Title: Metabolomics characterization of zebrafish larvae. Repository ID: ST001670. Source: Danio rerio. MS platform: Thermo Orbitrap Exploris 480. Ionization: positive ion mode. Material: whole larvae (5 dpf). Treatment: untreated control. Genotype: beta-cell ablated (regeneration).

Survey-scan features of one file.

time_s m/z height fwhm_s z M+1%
138 286.238 1.1e5 16 - -
138 316.248 9.5e4 6 - -
138 302.160 8.4e4 8 - -
138 346.259 8.3e4 16 - -
138 502.338 7.5e4 4 - -
138 263.201 7.2e4 11 - -
138 294.155 6.3e4 34 - -
139 313.201 3.1e5 8 - -
139 302.150 2.2e5 5 - -
139 187.126 2.2e5 7 - -
139 97.835 1.9e5 3 - -
139 297.206 1.3e5 13 - -
139 357.049 1.1e5 7 - -
139 330.181 1.1e5 3 - -
139 178.086 9.1e4 4 - -
139 318.228 7.3e4 10 - -
139 415.212 4.1e5 6 1 28
139 250.180 3.8e5 6 - -
139 277.180 3.8e5 7 - -
139 297.243 3.4e5 8 - -
139 339.253 2.8e5 10 - -
139 80.037 2.4e5 70 - -
139 251.164 2.1e5 16 - -
139 241.180 1.9e5 7 - -
139 249.185 1.8e5 10 - -
139 239.082 1.6e5 6 - -
139 258.206 1.3e5 7 - -
139 165.078 1.3e5 5 - -
139 317.026 1.3e5 4 - -
139 321.242 1.2e5 12 - -
139 232.137 1.2e5 9 - -
139 284.186 8.9e4 7 - -
139 320.243 7.9e4 5 - -
140 310.238 5.5e5 7 1 19
140 432.253 5.3e5 6 1 27
140 302.233 5.1e5 7 - -
140 426.306 4.0e5 5 1 35
140 331.131 3.7e5 5 - -
140 344.243 3.6e5 12 - -
140 267.159 3.5e5 10 - -
140 256.227 3.4e5 7 - -
140 277.201 2.9e5 6 - -
140 774.649 2.7e5 12 - -
140 334.053 2.3e5 6 - -
140 300.180 2.2e5 10 - -
140 738.506 2.1e5 12 - -
140 308.222 2.1e5 7 - -
140 253.144 2.1e5 8 - -
140 237.185 2.0e5 10 - -
140 345.185 2.0e5 7 - -
140 582.599 1.8e5 12 - -
140 235.169 1.8e5 12 - -
140 291.195 1.7e5 8 - -
140 852.518 1.4e5 6 - -
140 308.207 1.4e5 6 - -
140 123.080 1.4e5 12 - -
140 326.232 1.3e5 10 - -
140 445.246 1.2e5 5 - -
140 382.243 1.2e5 4 - -
140 265.216 1.1e5 10 - -
140 773.646 1.1e5 15 - -
140 256.154 1.1e5 8 - -
140 758.626 1.1e5 12 - -
140 265.143 1.1e5 16 - -
140 221.190 1.1e5 10 - -
140 225.185 1.0e5 9 - -
140 337.237 9.5e4 7 - -
140 314.196 9.4e4 16 - -
140 863.636 9.4e4 79 - -
140 358.259 9.2e4 10 - -
140 299.222 9.1e4 10 - -
140 399.250 8.7e4 7 - -
140 301.216 8.7e4 8 - -
140 271.227 8.2e4 5 - -
140 149.132 8.0e4 10 - -
140 205.122 7.9e4 14 - -
140 254.096 7.7e4 5 - -
140 428.210 6.5e4 3 - -
141 166.086 5.7e5 6 - -
141 294.228 5.5e5 6 - -
141 171.138 5.4e5 6 - -
141 242.212 5.4e5 7 - -
141 775.652 5.1e5 10 - -
141 271.101 5.0e5 5 - -
141 311.179 4.9e5 4 - -
141 255.159 4.5e5 7 1 17
141 332.235 4.4e5 7 1 22
141 583.602 4.3e5 11 - -
141 173.154 4.0e5 5 - -
141 97.836 3.9e5 5 - -
141 271.190 3.2e5 10 - -
141 418.235 3.1e5 5 - -
141 281.175 3.0e5 10 - -
141 272.185 2.9e5 6 - -
141 175.148 2.6e5 7 - -
141 158.154 2.5e5 5 - -
141 97.947 2.1e5 5 - -
141 251.237 2.0e5 6 - -
141 302.196 1.9e5 14 - -
141 804.680 1.8e5 10 - -
141 312.182 1.8e5 7 - -
141 759.629 1.7e5 8 - -
141 293.211 1.6e5 16 - -
141 237.149 1.6e5 13 - -
141 327.134 1.6e5 5 - -
141 803.676 1.5e5 7 - -
141 297.170 1.5e5 13 - -
141 546.364 1.4e5 3 - -
141 327.300 1.3e5 7 - -
141 179.107 1.3e5 16 - -
141 304.175 1.3e5 21 - -
141 332.280 1.1e5 8 - -
141 163.112 1.1e5 12 - -
141 177.127 9.9e4 16 - -
141 330.228 9.8e4 14 - -
141 889.652 9.5e4 35 - -
141 334.250 9.5e4 5 - -
141 341.196 9.3e4 12 - -
141 191.179 9.0e4 4 - -
141 324.275 8.8e4 3 - -
141 253.216 8.2e4 5 - -
141 163.148 8.0e4 6 - -
141 307.263 7.8e4 5 - -
141 315.253 7.6e4 9 - -
141 353.232 7.4e4 10 - -
141 291.159 7.3e4 7 - -
141 87.736 6.9e4 43 - -
141 409.280 6.8e4 3 - -
141 854.496 6.9e5 7 1 64
141 341.316 3.8e5 8 1 27
141 253.180 2.6e5 10 - -
141 277.237 2.5e5 7 - -
141 252.232 2.1e5 5 - -
141 282.243 1.8e5 7 - -
141 279.159 1.8e5 14 - -
141 167.107 1.7e5 11 - -
141 212.118 1.7e5 5 - -
141 239.139 1.5e5 5 - -
141 161.132 1.5e5 12 - -
141 351.238 1.5e5 5 - -
141 338.163 1.5e5 4 - -
141 612.629 1.1e5 10 - -
141 339.216 8.9e4 12 - -
141 307.248 8.7e4 5 - -
141 172.170 8.4e4 4 - -
141 121.101 8.1e4 8 - -
141 330.191 7.9e4 13 - -
141 324.202 7.7e4 3 - -
141 247.144 7.6e4 3 - -
141 321.206 7.0e4 9 - -
141 287.163 6.6e4 5 - -
142 368.264 6.5e5 6 1 21
142 330.058 5.5e5 5 - -
142 253.155 4.9e5 6 - -
142 211.169 4.1e5 7 - -
142 294.264 4.1e5 7 - -
142 193.159 3.9e5 7 - -
142 277.216 3.6e5 8 - -
142 261.221 3.1e5 7 - -
142 240.196 2.8e5 6 - -
142 318.240 2.6e5 8 - -
142 314.269 2.5e5 9 - -
142 195.138 2.1e5 14 - -
142 233.226 2.0e5 7 - -
142 209.154 1.7e5 14 - -
142 368.316 1.6e5 8 - -
142 292.121 1.5e5 6 - -
142 181.122 1.4e5 14 - -
142 281.247 1.4e5 9 - -
142 383.279 1.3e5 7 - -
142 764.550 1.3e5 15 - -
142 229.180 1.3e5 5 - -
142 244.191 1.2e5 7 - -
142 284.222 1.2e5 16 - -
142 197.117 1.1e5 18 - -
142 338.290 1.1e5 7 - -
142 370.332 1.0e5 7 - -
142 170.154 1.0e5 7 - -
142 366.300 1.0e5 10 - -
142 386.254 9.9e4 3 - -
142 115.112 9.9e4 3 - -
142 351.216 9.7e4 15 - -
142 310.168 9.7e4 8 - -
142 322.274 9.5e4 3 - -
142 739.511 8.7e4 12 - -
142 233.154 8.3e4 12 - -
143 324.290 4.7e5 8 - -
143 272.149 4.0e5 9 - -
143 308.280 3.9e5 8 - -
143 445.120 3.6e5 9 1 39
143 226.180 3.4e5 9 - -
143 856.509 3.1e5 7 - -
143 276.232 2.8e5 7 - -
143 246.170 2.8e5 7 - -
143 292.227 2.7e5 9 - -
143 254.175 2.7e5 7 - -
143 299.062 2.5e5 8 - -
143 322.078 2.4e5 9 - -
143 239.128 2.3e5 7 - -
143 291.253 2.3e5 7 - -
143 255.123 2.2e5 9 - -
143 197.154 2.2e5 8 - -
143 339.301 2.0e5 5 - -
143 510.249 2.0e5 7 - -
143 257.175 1.8e5 11 - -
143 284.258 1.8e5 6 - -
143 193.122 1.7e5 10 - -
143 271.154 1.6e5 12 - -
143 299.258 1.5e5 9 - -
143 149.045 1.5e5 7 - -
143 153.091 1.5e5 11 - -
143 167.055 1.5e5 9 - -
143 241.143 1.4e5 24 - -
143 156.138 1.4e5 9 - -
143 221.154 1.4e5 10 - -
143 248.059 1.4e5 12 - -
143 190.071 1.3e5 12 - -
143 223.169 1.3e5 14 - -
143 335.279 1.1e5 7 - -
143 309.170 1.1e5 15 - -
143 235.133 1.1e5 16 - -
143 295.154 1.1e5 8 - -
143 194.081 1.1e5 6 - -
143 590.390 1.1e5 5 - -
143 354.285 1.0e5 13 - -
143 310.222 1.0e5 6 - -
143 219.138 1.0e5 15 - -
143 262.165 1.0e5 7 - -
143 281.051 1.0e5 5 - -
143 316.176 9.8e4 14 - -
143 368.210 9.7e4 4 - -
143 281.138 9.6e4 12 - -
143 195.102 9.6e4 16 - -
143 275.201 9.5e4 5 - -
143 219.174 9.0e4 13 - -
143 320.207 8.8e4 5 - -
143 182.081 8.5e4 8 - -
143 235.206 8.4e4 4 - -
143 581.595 8.1e4 7 - -
143 209.095 7.6e4 3 - -
143 695.504 7.5e4 6 - -
143 252.196 7.2e4 5 - -
143 270.206 6.6e4 10 - -
143 173.132 6.5e4 10 - -
143 163.075 6.5e4 11 - -
143 352.307 2.1e5 6 - -
143 179.143 2.1e5 9 - -
143 396.332 1.8e5 6 - -
143 293.196 1.7e5 5 - -
143 230.175 1.7e5 5 - -
143 288.181 1.6e5 7 - -
143 285.170 1.1e5 14 - -
143 248.164 8.2e4 3 - -
143 95.086 7.4e4 9 - -
144 480.157 6.6e5 8 1 41
144 239.164 3.4e5 8 - -
144 637.305 2.6e5 7 1 36
144 269.211 2.1e5 16 - -
144 522.249 1.8e5 7 - -
144 301.119 1.6e5 5 - -
144 320.256 1.5e5 7 - -
144 165.127 1.1e5 12 - -
144 173.165 1.1e5 4 - -
144 251.128 1.1e5 11 - -
144 335.102 9.4e4 4 - -
144 98.059 9.4e4 3 - -
144 428.231 7.3e4 5 - -
145 269.138 2.7e5 7 - -
145 212.164 2.6e5 8 - -
145 343.332 2.3e5 7 - -
145 440.358 2.1e5 7 - -
145 832.512 2.0e5 7 - -
145 286.165 1.7e5 9 - -
145 183.138 1.7e5 10 - -
145 814.559 1.6e5 12 - -
145 350.305 1.5e5 11 - -
145 243.159 1.5e5 9 - -
145 308.153 1.5e5 6 - -
145 207.138 1.5e5 15 - -
145 422.130 1.2e5 3 - -
145 224.063 1.1e5 13 - -
145 370.295 9.2e4 12 - -
145 227.201 9.0e4 8 - -
145 315.180 8.5e4 5 - -
145 225.112 7.5e4 5 - -
145 309.283 6.4e4 4 - -
145 420.278 6.3e4 3 - -
145 256.191 6.3e4 6 - -
145 484.385 2.1e5 7 1 31
145 216.159 1.9e5 7 - -
145 260.149 1.6e5 7 - -
145 244.154 1.3e5 11 - -
145 382.280 1.3e5 7 - -
145 260.186 1.3e5 8 - -
145 244.227 9.4e4 5 - -
145 409.133 9.2e4 3 - -
145 220.097 8.5e4 3 - -
146 664.463 5.5e5 8 1 33
146 654.332 5.2e5 9 1 35
146 278.142 2.8e5 5 - -
146 356.073 1.7e5 5 - -
146 322.295 1.5e5 7 - -
146 179.064 1.4e5 22 - -
146 242.175 1.4e5 7 - -
146 500.380 1.3e5 5 - -
146 305.269 1.1e5 7 - -
146 240.080 7.7e4 4 - -
146 458.348 7.4e4 5 - -
147 708.489 3.7e5 7 1 35
147 446.095 2.9e5 5 - -
147 292.158 2.1e5 5 - -
147 528.411 2.0e5 7 - -
147 572.437 1.9e5 7 - -
147 213.112 1.6e5 7 - -
147 616.463 1.6e5 7 - -
147 430.280 1.2e5 5 - -
147 326.306 1.1e5 7 - -
147 366.194 1.1e5 13 - -
147 290.196 1.1e5 13 - -
147 332.207 1.0e5 15 - -
147 634.417 9.1e4 3 - -
147 252.109 7.3e4 5 - -
147 263.237 4.1e5 11 - -
147 230.211 4.0e5 5 - -
147 324.238 3.2e5 5 - -
147 202.144 2.8e5 5 - -
147 335.294 2.8e5 8 - -
147 442.338 2.8e5 5 - -
147 752.515 2.6e5 7 1 41
147 208.170 2.4e5 6 - -
147 316.212 2.3e5 14 - -
147 198.149 2.1e5 6 - -
147 318.191 1.4e5 14 - -
147 317.114 1.4e5 5 - -
147 263.164 1.4e5 16 - -
147 464.283 1.3e5 4 - -
147 169.122 1.3e5 12 - -
147 240.160 1.2e5 6 - -
147 170.118 1.2e5 5 - -
147 815.563 1.2e5 7 - -
147 790.559 1.1e5 8 - -
147 264.196 1.1e5 6 - -
147 397.379 1.0e5 8 - -
147 833.515 1.0e5 6 - -
147 151.112 1.0e5 7 - -
147 660.489 1.0e5 6 - -
147 344.134 8.9e4 4 - -
147 540.260 8.2e4 4 - -
147 231.123 8.0e4 3 - -
147 234.133 8.0e4 5 - -
147 288.253 7.5e4 4 - -
148 517.331 3.3e5 5 - -
148 782.496 3.2e5 6 1 53
148 359.236 3.1e5 7 1 34
148 313.085 2.2e5 5 - -
148 293.150 2.0e5 5 - -
148 840.570 1.4e5 7 - -
148 180.102 1.4e5 4 - -
148 620.365 1.4e5 4 - -
148 319.284 1.3e5 7 - -
148 285.254 1.1e5 4 - -
148 213.148 9.6e4 13 - -
148 380.337 8.6e4 9 - -
148 294.154 8.4e4 5 - -
149 796.543 1.3e5 5 - -
149 474.306 1.3e5 3 - -
149 304.081 1.3e5 5 - -
149 228.159 1.2e5 16 - -
149 77.039 3.6e5 4 - -
149 290.160 3.0e5 5 - -
149 303.073 2.8e5 6 - -
149 791.675 2.5e5 11 - -
149 336.312 2.2e5 7 - -
149 193.101 2.0e5 5 - -
149 621.487 1.7e5 5 - -
149 599.625 1.7e5 11 - -
149 254.212 1.7e5 5 - -
149 229.143 1.6e5 9 - -
149 272.222 1.6e5 6 - -
149 201.015 1.4e5 4 - -
149 274.201 1.4e5 14 - -
149 792.518 1.3e5 8 1 66
149 598.621 1.3e5 8 - -
149 278.160 1.2e5 6 - -
149 374.303 1.2e5 7 - -
149 245.226 1.1e5 11 - -
149 285.080 1.0e5 3 - -
149 830.495 9.2e4 6 - -
149 336.298 8.4e4 7 - -
149 647.503 8.3e4 5 - -
149 371.005 7.9e4 11 - -
149 866.620 7.8e4 18 - -
149 115.075 7.5e4 14 - -
149 597.618 7.5e4 7 - -
150 898.544 3.9e5 5 1 57
150 274.111 3.7e5 7 - -
150 561.536 3.2e5 5 1 47
150 198.185 2.9e5 6 - -
150 367.269 2.7e5 6 - -
150 343.259 2.3e5 5 - -
